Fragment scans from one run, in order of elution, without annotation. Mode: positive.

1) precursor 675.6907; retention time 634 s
109.1026 34
111.1181 30
114.0934 34
121.1031 33
135.1189 45
142.1244 35
149.1349 48
156.1413 33
163.1502 34
170.1563 32
212.2045 33
226.2201 31
268.2685 31
303.3107 120
304.3137 36
321.3219 248
322.3251 65
338.3494 999
339.3523 219

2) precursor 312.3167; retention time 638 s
99.0727 74
109.0960 82
114.0870 76
115.9588 92
116.1065 74
121.1091 98
131.0802 66
133.0997 74
148.0844 85
152.0682 97
153.9738 124
168.0060 65
174.9266 68
179.1397 72
193.0782 76
211.8912 88
214.1308 82
227.0485 88
253.8417 72
269.1594 105
271.1524 74
312.3186 999

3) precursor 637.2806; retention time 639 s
85.9013 30
121.9957 30
148.1195 36
170.9987 35
184.0659 151
228.1352 33
239.0327 47
241.1839 79
248.2009 33
264.2545 37
271.1921 46
288.1371 44
301.1308 52
313.1166 37
361.1813 41
369.1595 41
375.3863 32
449.1325 289
450.1435 100
581.2216 207
582.2243 53
637.2818 999

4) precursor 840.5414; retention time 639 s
146.9776 33
184.0659 999
185.0692 109
186.0706 32
655.4733 47
655.5425 235
656.5440 117
779.4501 56
838.5245 57
840.5441 32

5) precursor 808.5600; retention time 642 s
146.9771 245
184.0678 999
603.5168 65
625.4988 150
626.5010 56
749.4860 119
750.4919 54
808.5583 167

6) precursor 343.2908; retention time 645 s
96.0804 31
98.9843 32
125.0004 212
166.0658 58
184.0759 999
185.0760 100
256.2653 41
264.2722 822
265.2748 319
266.2834 50

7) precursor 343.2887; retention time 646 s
98.9840 83
125.0014 271
166.0643 67
184.0748 999
184.1642 34
185.0764 71
235.2436 30
256.2646 48
264.2699 767
265.2728 251
266.2783 35

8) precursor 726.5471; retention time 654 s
146.9787 287
149.1304 30
164.9940 40
184.0697 265
185.0737 71
294.3057 33
337.2672 210
338.2685 32
339.2832 120
340.2826 33
392.2843 62
502.4864 64
520.4988 56
542.4799 999
542.5657 32
543.4825 332
544.4898 104
666.4713 592
667.4742 312
668.4769 98
726.5466 158

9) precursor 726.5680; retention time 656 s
135.1187 90
146.9829 306
184.0746 410
185.0787 66
186.0771 93
187.0778 47
280.2662 48
307.3099 73
337.2794 201
338.2831 79
339.2946 189
341.3038 78
392.2983 97
502.4998 52
542.4968 999
543.4999 449
544.5032 111
587.5469 54
666.4905 608
667.4963 378
668.4938 95
726.5729 188

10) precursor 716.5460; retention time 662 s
124.9952 50
184.0678 999
247.2349 36
252.2619 220
253.2644 48
264.2613 980
265.2640 209
266.2689 30
272.2527 67
282.2709 163
283.2733 35
506.4785 76
518.4797 266
519.4820 122
520.4929 60
536.4865 165
537.4897 85
698.5369 70
699.5425 42

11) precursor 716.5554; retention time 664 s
184.0703 450
252.2643 249
253.2667 43
264.2647 999
265.2674 183
272.2528 53
282.2744 140
283.2793 32
506.4853 74
507.4899 31
518.4836 271
519.4882 80
520.4961 60
536.4946 184
537.4974 71
698.5436 55

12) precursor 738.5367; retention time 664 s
124.9991 31
146.9785 33
184.0699 858
185.0723 211
186.0742 26
279.2637 26
313.2689 32
329.1739 29
339.2801 31
361.2611 41
537.5175 26
683.4855 102
735.5632 31
736.5649 46
738.5361 999

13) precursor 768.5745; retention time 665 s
111.1138 37
140.0775 33
146.9789 173
171.1135 44
184.0702 999
185.0718 63
341.2947 50
389.2907 31
563.5283 31
564.5327 40
585.5109 51
587.4907 33
627.5311 51
629.5320 97
630.5439 38
707.4852 47
709.5009 162
710.5079 67
711.5182 38
766.5388 59
768.5777 133

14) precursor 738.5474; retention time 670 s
125.0035 30
129.0535 44
146.9810 38
184.0721 999
185.0744 152
341.2995 41
375.2442 65
681.4919 49
683.4933 63
735.5652 54
738.5496 799

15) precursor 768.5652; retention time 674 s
97.0962 52
124.9992 47
146.9772 284
184.0678 999
205.1904 48
281.2794 48
337.2603 103
389.2969 56
563.5223 255
564.5225 73
585.5079 140
627.5128 65
628.5181 52
629.5270 111
630.5336 76
707.4725 53
709.4946 614
709.5678 70
710.4972 332
711.5003 58
766.5407 73
768.5627 330

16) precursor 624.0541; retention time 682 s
393.9836 31
478.0045 66
540.0233 121
558.0335 50
622.0501 999

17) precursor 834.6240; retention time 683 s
125.0013 59
146.9861 732
164.9959 76
184.0789 999
185.0807 68
283.0296 60
491.2702 84
629.5717 121
649.5419 78
650.5407 57
650.6127 62
651.5540 480
652.5561 174
653.5676 69
773.5339 67
775.5469 304
776.5516 129
776.6204 74
777.5643 60
778.6288 51
832.6122 74
834.6257 443

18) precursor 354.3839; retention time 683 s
95.0853 19
102.0939 29
116.1179 20
125.0085 31
125.0997 21
144.1418 31
158.1552 24
163.1563 24
169.0071 21
184.0784 171
185.0822 26
264.2762 57
265.2831 21
266.2909 20
284.3055 431
285.3053 80
286.8326 28
296.0593 19
296.1585 20
309.1885 19
328.8196 24
354.3842 999

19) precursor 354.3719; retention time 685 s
100.0730 16
102.0906 19
104.1119 20
111.1132 54
123.1156 18
124.9999 43
142.1287 17
166.0604 17
184.0719 138
184.1083 17
185.0771 46
191.8533 17
200.1921 17
230.1356 18
241.9744 17
264.2708 29
283.9782 17
284.2928 410
284.8833 17
285.2979 83
307.1712 17
354.3713 999

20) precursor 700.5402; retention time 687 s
184.0652 665
185.0703 30
252.2577 73
264.2570 999
265.2599 210
266.2672 35
282.2670 163
283.2683 34
313.2579 41
339.2727 55
502.4739 72
503.4791 36
520.4836 113
521.4882 86
682.5319 45
683.5313 62

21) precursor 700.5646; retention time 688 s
184.0706 472
252.2646 111
256.2594 47
264.2652 999
265.2683 259
282.2771 99
283.2800 33
490.4926 32
502.4917 63
520.5029 170
521.5043 58
682.5541 76
683.5528 46

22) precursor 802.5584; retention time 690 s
146.9851 83
184.0786 999
185.0813 51
619.4841 163
620.4906 61
659.6160 74
660.6202 61
743.4812 57
744.4803 38
800.6069 34
802.5588 128

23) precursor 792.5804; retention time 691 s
184.0782 999
185.0820 70
265.2594 59
341.3133 37
605.5671 394
606.5692 179
607.5748 49

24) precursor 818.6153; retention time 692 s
146.9842 37
184.0786 999
185.0809 110
186.0825 39
369.3469 35
385.2827 32
633.5981 163
634.6014 70
759.5518 36
760.5549 30

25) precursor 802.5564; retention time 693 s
125.0013 43
131.0870 36
146.9853 380
184.0777 999
185.0802 80
186.0831 40
313.2808 60
314.2812 30
337.2838 34
487.2310 51
597.5013 124
598.5069 37
619.4844 554
620.4882 243
621.4903 56
659.6140 76
660.6155 49
743.4796 406
744.4822 191
745.4850 67
800.6172 33
802.5530 471

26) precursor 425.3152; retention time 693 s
133.1024 72
151.1502 91
158.9940 75
161.0983 122
174.9974 93
184.0781 121
215.1131 138
225.0439 78
229.1315 80
245.1593 682
246.1609 76
259.1740 77
271.1774 122
285.1884 113
299.1704 106
312.1794 96
313.1880 136
368.2457 110
369.2521 999
370.2552 235
371.2527 73
425.3159 594

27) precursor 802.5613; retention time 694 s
146.9857 484
184.0787 999
185.0813 57
313.2822 71
597.5040 129
598.5081 60
619.4893 706
620.4909 313
621.4968 75
659.6154 54
743.4855 403
744.4871 197
745.4904 37
802.5609 477

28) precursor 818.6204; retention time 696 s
125.0037 43
146.9850 30
184.0789 999
185.0813 199
186.0830 59
204.0937 44
337.2831 40
633.6000 170
634.6004 87
759.5516 36
760.5615 31
818.6281 34

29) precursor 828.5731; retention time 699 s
125.0033 45
146.9847 261
184.0778 999
185.0797 74
337.2838 46
623.5208 59
645.5015 309
646.5054 147
769.4991 198
770.4994 74
828.5732 188

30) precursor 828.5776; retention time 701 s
125.0039 54
138.0604 32
146.9859 277
184.0787 999
185.0822 120
337.2818 52
526.3478 30
623.5254 40
624.5281 40
645.5032 468
646.5067 176
647.5098 56
769.5020 206
770.5035 153
771.5084 46
808.6082 39
828.5765 270

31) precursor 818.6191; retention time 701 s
184.0788 999
185.0818 110
186.0824 44
337.2841 35
631.5814 32
633.5988 143
634.6003 66

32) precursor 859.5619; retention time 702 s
109.1024 68
133.1035 110
175.1205 77
184.0791 874
185.0801 66
203.1875 123
239.2431 103
245.2329 64
269.2349 76
271.2581 75
283.0278 431
311.2690 71
313.2836 575
314.2861 265
367.2969 64
575.5184 95
599.5231 999
599.5870 115
600.5276 433
601.5333 118
603.5516 60
677.5719 84

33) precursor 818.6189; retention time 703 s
184.0793 999
185.0836 135
186.0837 63
633.6021 122
634.6017 76

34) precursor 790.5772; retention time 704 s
146.9854 52
184.0785 999
185.0820 121
265.2608 34
341.3114 32
603.5543 43
605.5671 320
606.5717 127
607.4869 67
607.5746 46
787.6262 44

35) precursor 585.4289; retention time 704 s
145.1077 69
165.0787 94
175.1133 72
179.1105 76
184.0787 213
195.1170 74
219.1379 72
221.0282 78
245.0567 78
245.1235 424
246.1248 133
265.9792 78
301.1472 464
302.1529 86
310.3286 71
320.0046 74
331.9734 83
341.3130 255
366.2442 78
532.0218 73
555.5122 76
585.4286 999

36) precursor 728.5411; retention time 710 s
146.9854 162
184.0784 999
185.0821 37
523.4850 50
545.4681 93
669.4655 87
670.4680 33
728.5399 104

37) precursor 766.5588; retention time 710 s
146.9852 191
184.0785 999
185.0803 88
186.0834 34
561.4994 64
563.5504 34
583.4849 121
584.4882 46
624.5182 35
707.4799 104
708.4835 32
709.5409 60
710.5302 32
766.5536 99

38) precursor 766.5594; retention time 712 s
146.9851 177
184.0786 999
185.0816 73
186.0827 34
561.5043 32
562.5119 33
563.5526 37
583.4871 103
584.4860 35
623.5160 59
627.5505 38
707.4809 58
709.5333 63
766.5605 89

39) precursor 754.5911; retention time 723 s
125.0077 43
146.9916 369
184.0863 999
185.0896 40
361.2984 63
363.3125 31
549.5261 103
550.5346 61
571.5107 183
572.5131 91
695.5096 127
696.5142 76
754.5898 252

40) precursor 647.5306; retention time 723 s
97.1040 49
109.1079 61
149.1367 49
161.0723 47
164.1267 47
184.0855 149
221.2029 61
299.2848 47
313.2995 64
314.2989 63
323.1800 46
335.2433 249
336.2445 68
341.2324 48
341.3279 67
391.2721 164
392.2840 74
419.2519 66
420.2478 74
507.4033 64
645.5215 100
647.5317 999

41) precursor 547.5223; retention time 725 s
182.1893 40
184.0735 33
192.1732 38
210.1859 999
211.1892 158
212.1969 37
227.2130 313
530.4941 51

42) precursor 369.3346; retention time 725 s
91.0493 130
95.0792 197
105.0643 246
107.0789 181
109.0952 294
119.0791 274
121.0943 150
123.1092 159
133.0940 279
135.1097 409
147.1093 999
149.1257 187
159.1087 128
161.1240 637
173.1247 127
175.1381 316
187.1389 122
189.1546 114
201.1539 121
215.1689 135
243.1987 100
369.3337 380

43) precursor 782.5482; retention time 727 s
124.9952 179
184.0711 999
185.0704 461
186.0713 61
496.3229 33
782.5455 281

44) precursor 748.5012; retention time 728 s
95.0815 54
107.0812 45
119.0816 54
121.0978 36
131.0828 36
184.0664 999
185.0697 75
266.2769 79
279.2571 86
280.2614 45
361.2598 39
364.2475 156
365.2503 35
385.2599 713
386.2635 167
387.2694 45
605.5271 203
606.5310 106
607.4829 67
607.5343 47
609.5072 56
746.5722 38

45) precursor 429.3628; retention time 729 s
137.0911 77
149.0915 197
151.1149 81
163.1093 170
165.0863 999
166.0915 155
169.0989 79
175.1085 156
177.0858 183
177.1265 94
178.0901 78
191.1025 361
192.1032 108
201.1220 90
205.1160 399
206.1192 129
215.1380 217
219.1303 169
229.1547 98
243.0410 82
289.2134 89
429.3601 215

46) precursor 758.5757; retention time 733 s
124.9997 150
184.0778 999
185.0770 506
186.0777 71
496.3401 34
758.5731 293

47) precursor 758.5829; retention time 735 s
125.0006 150
184.0791 999
185.0784 474
186.0792 61
758.5795 286

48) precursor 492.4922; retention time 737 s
96.0900 51
121.1077 35
149.1378 41
151.1497 38
170.1978 44
175.0450 35
189.7867 39
219.2204 35
224.2425 165
225.2436 59
236.2443 999
237.2484 174
252.2817 75
254.2550 252
255.2622 43
264.2766 304
265.2785 113
282.2862 44
283.2858 59
313.2771 33
338.1738 35
482.1100 45

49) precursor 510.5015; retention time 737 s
224.2430 121
225.2467 30
236.2444 999
237.2475 171
252.2752 32
254.2553 170
255.2594 43
264.2764 250
265.2796 44
282.2886 35

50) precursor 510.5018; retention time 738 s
224.2430 136
236.2435 999
237.2458 173
252.2753 43
254.2539 145
264.2751 238
265.2788 43

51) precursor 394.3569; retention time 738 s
119.0770 10
134.0994 148
135.1028 27
148.1137 7
177.0197 7
184.0788 7
185.0862 7
189.9914 7
252.1862 14
264.2688 11
268.2655 7
322.2609 26
323.2661 19
324.2762 9
331.1797 9
337.2849 8
338.2896 7
359.2994 7
380.9927 12
387.7894 9
387.8951 7
394.3569 999

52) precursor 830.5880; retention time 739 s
71.8937 33
117.0768 43
121.1050 35
125.0024 37
128.1456 37
146.9853 237
184.0780 999
185.0814 75
489.2479 41
625.5347 70
627.5477 35
647.5169 273
648.5181 182
649.5308 41
771.5121 175
772.5166 79
773.5226 31
830.5891 185

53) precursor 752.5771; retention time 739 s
125.0022 32
184.0777 999
185.0801 35
361.2832 135
362.2875 53
364.2721 33
387.3013 115
388.3054 37
389.3142 51
392.3020 50

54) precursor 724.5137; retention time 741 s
105.0659 49
107.0830 54
119.0813 58
121.0973 46
131.0819 63
133.0978 51
135.1133 42
147.1128 39
149.1272 39
159.1132 59
184.0693 999
185.0726 124
203.1752 127
266.2797 75
269.2211 47
279.2621 120
330.2749 38
361.2664 844
362.2702 164
364.2531 228
583.4968 119
584.5002 54

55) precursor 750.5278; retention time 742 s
105.0677 97
109.0983 76
119.0832 102
133.0968 119
184.0689 874
203.1747 70
266.2772 58
279.2633 144
280.2644 71
294.3081 71
361.2654 352
364.2531 258
365.2524 72
387.2813 999
388.2861 279
389.2938 72
392.2824 115
438.2880 61
606.5403 141
609.5045 85
610.5176 58
611.5277 89

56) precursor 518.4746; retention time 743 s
121.0954 43
250.2427 128
251.2448 35
256.2519 45
262.2432 999
263.2471 200
264.2536 38
280.2531 244
281.2596 61

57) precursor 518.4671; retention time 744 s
100.9152 33
104.0280 32
108.0252 37
109.0950 38
121.0936 38
122.0887 36
164.0227 32
224.2224 37
229.2868 31
250.2407 279
252.2599 32
261.0760 39
262.2396 999
263.2430 210
264.2544 79
280.2457 318
281.2751 35
366.3024 36
515.3751 34

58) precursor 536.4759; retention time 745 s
250.2399 118
262.2398 999
263.2427 201
264.2538 82
280.2490 179
281.2541 46
518.4681 31

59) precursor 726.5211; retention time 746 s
95.0822 94
109.0970 84
119.0821 76
133.0975 110
135.1128 107
171.1102 67
184.0685 139
203.1729 155
266.2776 136
279.2601 100
280.2672 75
330.2687 176
337.2653 151
339.2821 105
361.2643 999
362.2682 279
364.2535 212
438.2835 79
583.4900 102
585.5070 344
586.5135 156
587.5283 68

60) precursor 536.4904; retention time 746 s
236.2313 96
250.2449 120
252.2621 39
262.2468 999
263.2497 183
264.2606 230
265.2621 36
280.2556 217
518.4735 38

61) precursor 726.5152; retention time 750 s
119.0818 149
137.1263 104
145.0942 124
147.1094 140
175.1448 99
184.0660 241
185.0726 101
203.1707 123
266.2741 117
269.2154 120
279.2616 172
280.2583 103
294.3053 136
337.2590 331
339.2797 198
361.2589 999
362.2636 319
364.2521 327
365.2567 113
390.2632 104
585.5012 195
586.5065 155

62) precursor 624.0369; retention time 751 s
393.9717 40
455.9871 34
475.9954 32
477.9922 46
540.0088 124
558.0176 45
622.0320 999

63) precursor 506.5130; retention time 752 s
88.9019 62
111.0809 72
136.0654 76
137.1365 75
156.1157 75
163.1171 75
228.1440 64
238.2613 289
250.2621 999
251.2680 312
256.2663 126
264.2785 133
268.2731 117
270.2752 85
278.3111 108
280.2793 82
282.3052 88
361.2171 79
431.1656 60
446.3839 60
497.1575 67
506.5175 117

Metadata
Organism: Homo sapiens
Acquired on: maXis
Study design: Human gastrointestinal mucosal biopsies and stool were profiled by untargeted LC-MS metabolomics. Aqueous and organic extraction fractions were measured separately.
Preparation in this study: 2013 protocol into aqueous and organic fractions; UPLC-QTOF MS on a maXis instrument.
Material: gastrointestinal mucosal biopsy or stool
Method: organic extract, maXis
Project: Human dataset
